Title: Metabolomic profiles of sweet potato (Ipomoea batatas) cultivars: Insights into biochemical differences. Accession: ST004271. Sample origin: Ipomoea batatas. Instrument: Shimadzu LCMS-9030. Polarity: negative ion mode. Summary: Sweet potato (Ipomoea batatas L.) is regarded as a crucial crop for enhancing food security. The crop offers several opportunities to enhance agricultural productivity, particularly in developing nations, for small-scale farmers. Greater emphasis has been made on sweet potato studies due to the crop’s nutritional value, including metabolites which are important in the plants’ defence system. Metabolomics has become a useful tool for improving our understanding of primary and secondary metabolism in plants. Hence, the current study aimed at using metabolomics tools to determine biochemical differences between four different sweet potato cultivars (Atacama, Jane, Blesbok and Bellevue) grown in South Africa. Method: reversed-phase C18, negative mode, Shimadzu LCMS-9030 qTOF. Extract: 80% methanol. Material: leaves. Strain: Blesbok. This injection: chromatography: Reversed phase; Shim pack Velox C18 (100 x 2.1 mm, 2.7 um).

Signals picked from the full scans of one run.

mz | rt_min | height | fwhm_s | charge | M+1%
593.4263 | 6.99 | 2.3e3 | 2 | - | -
577.9005 | 6.99 | 1.9e3 | 1 | - | -
577.5999 | 6.99 | 1.3e3 | 3 | - | -
543.2548 | 6.99 | 9.4e2 | 11 | - | -
661.2624 | 6.99 | 3.2e3 | 9 | - | -
577.8203 | 6.99 | 1.0e3 | 1 | - | -
593.4064 | 7.00 | 2.2e3 | 4 | - | -
577.5209 | 7.00 | 1.8e3 | 2 | - | -
538.3295 | 7.00 | 1.1e3 | 1 | - | -
577.9910 | 7.00 | 1.1e3 | 3 | - | -
577.7649 | 7.00 | 9.4e2 | 5 | - | -
610.2393 | 7.00 | 9.3e2 | 8 | - | -
577.1951 | 7.00 | 3.1e3 | 3 | - | -
593.3924 | 7.00 | 8.7e2 | 4 | - | -
578.4141 | 7.01 | 2.6e3 | 3 | 1 | 41
384.2763 | 7.01 | 1.5e3 | 5 | - | -
593.4427 | 7.01 | 9.4e2 | 1 | - | -
662.2649 | 7.01 | 1.3e3 | 10 | - | -
578.8535 | 7.01 | 1.0e3 | 1 | - | -
578.1497 | 7.01 | 2.0e3 | 1 | - | -
578.0696 | 7.01 | 1.1e3 | 1 | - | -
578.4981 | 7.01 | 9.7e2 | 2 | 2 | 67
577.1633 | 7.02 | 2.6e3 | 1 | 1 | 53
849.3726 | 7.02 | 1.1e3 | 12 | - | -
577.1123 | 7.02 | 2.1e3 | 1 | - | -
577.8619 | 7.02 | 1.1e3 | 1 | - | -
572.2982 | 7.02 | 9.8e2 | 7 | - | -
578.0985 | 7.02 | 8.5e2 | 1 | - | -
664.3842 | 7.02 | 8.3e2 | 6 | - | -
295.2284 | 7.03 | 2.4e3 | 5 | 1 | 26
433.2295 | 7.03 | 1.5e3 | 13 | - | -
577.5375 | 7.03 | 1.1e3 | 2 | - | -
579.1513 | 7.03 | 9.9e2 | 2 | - | -
499.2090 | 7.03 | 1.7e3 | 8 | - | -
577.0759 | 7.04 | 1.1e3 | 2 | - | -
577.1380 | 7.04 | 2.9e3 | 2 | - | -
515.7021 | 7.04 | 1.0e3 | 13 | - | -
500.2718 | 7.06 | 1.1e3 | 6 | - | -
593.4180 | 7.06 | 2.2e3 | 2 | - | -
632.3199 | 7.07 | 3.0e3 | 10 | - | -
766.5269 | 7.07 | 2.0e3 | 7 | - | -
511.2092 | 7.07 | 1.6e3 | 9 | - | -
515.2005 | 7.08 | 1.8e3 | 15 | - | -
519.2737 | 7.08 | 1.6e3 | 10 | - | -
556.3012 | 7.08 | 1.3e3 | 8 | - | -
565.2723 | 7.08 | 8.5e2 | 2 | - | -
633.3227 | 7.08 | 1.3e3 | 8 | - | -
701.3562 | 7.09 | 2.4e3 | 10 | 1 | 43
531.3191 | 7.09 | 1.6e3 | 5 | - | -
651.2807 | 7.09 | 1.3e3 | 6 | - | -
764.5289 | 7.09 | 2.4e3 | 8 | - | -
354.2035 | 7.09 | 1.2e3 | 6 | - | -
478.2950 | 7.10 | 8.4e2 | 6 | - | -
419.2208 | 7.10 | 1.8e3 | 8 | - | -
616.3030 | 7.10 | 1.7e3 | 8 | - | -
762.5302 | 7.11 | 1.9e3 | 7 | - | -
768.5247 | 7.11 | 8.4e2 | 8 | - | -
564.4560 | 7.12 | 1.2e3 | 1 | - | -
275.1686 | 7.14 | 1.1e3 | 8 | - | -
621.2375 | 7.15 | 2.7e3 | 6 | 1 | 54
375.1853 | 7.16 | 1.8e3 | 7 | 1 | 38
833.5202 | 7.16 | 1.1e3 | 21 | 1 | 53
579.1876 | 7.18 | 1.9e3 | 2 | - | -
540.3322 | 7.18 | 1.5e3 | 7 | 1 | 50
596.5366 | 7.18 | 1.1e3 | 2 | - | -
595.5726 | 7.18 | 1.1e3 | 1 | - | -
869.3753 | 7.19 | 1.4e3 | 13 | - | -
580.8403 | 7.19 | 9.9e2 | 4 | - | -
580.2010 | 7.19 | 1.8e3 | 1 | - | -
595.6567 | 7.19 | 1.1e3 | 2 | - | -
596.8044 | 7.19 | 8.6e2 | 9 | - | -
595.8392 | 7.19 | 1.8e3 | 1 | - | -
595.9831 | 7.20 | 2.0e3 | 2 | - | -
637.2443 | 7.20 | 1.4e3 | 7 | - | -
583.2854 | 7.20 | 9.4e2 | 2 | - | -
595.1745 | 7.20 | 2.5e3 | 2 | - | -
596.1476 | 7.20 | 1.6e3 | 3 | - | -
595.7886 | 7.20 | 1.3e3 | 2 | - | -
596.0882 | 7.20 | 8.7e2 | 2 | - | -
580.7201 | 7.20 | 9.2e2 | 3 | - | -
716.2600 | 7.20 | 8.4e2 | 7 | - | -
271.2281 | 7.21 | 1.4e3 | 5 | - | -
596.8660 | 7.21 | 1.4e3 | 5 | - | -
735.2094 | 7.21 | 1.3e3 | 6 | - | -
595.6315 | 7.21 | 1.3e3 | 2 | 2 | 109
579.5669 | 7.21 | 1.2e3 | 2 | - | -
596.0251 | 7.21 | 9.9e2 | 2 | - | -
870.3794 | 7.21 | 8.9e2 | 7 | - | -
596.4146 | 7.21 | 2.3e3 | 7 | - | -
595.9458 | 7.21 | 1.4e3 | 2 | - | -
596.9782 | 7.21 | 1.1e3 | 7 | 1 | 30
597.4100 | 7.21 | 1.1e3 | 6 | - | -
697.2165 | 7.22 | 1.1e3 | 6 | - | -
579.5171 | 7.22 | 9.7e2 | 2 | - | -
715.2578 | 7.22 | 2.4e3 | 10 | - | -
596.9494 | 7.22 | 1.6e3 | 3 | - | -
595.8824 | 7.22 | 1.5e3 | 2 | - | -
595.9333 | 7.22 | 1.5e3 | 3 | - | -
595.7958 | 7.22 | 1.3e3 | 2 | 3 | 110
719.2044 | 7.22 | 1.0e3 | 6 | - | -
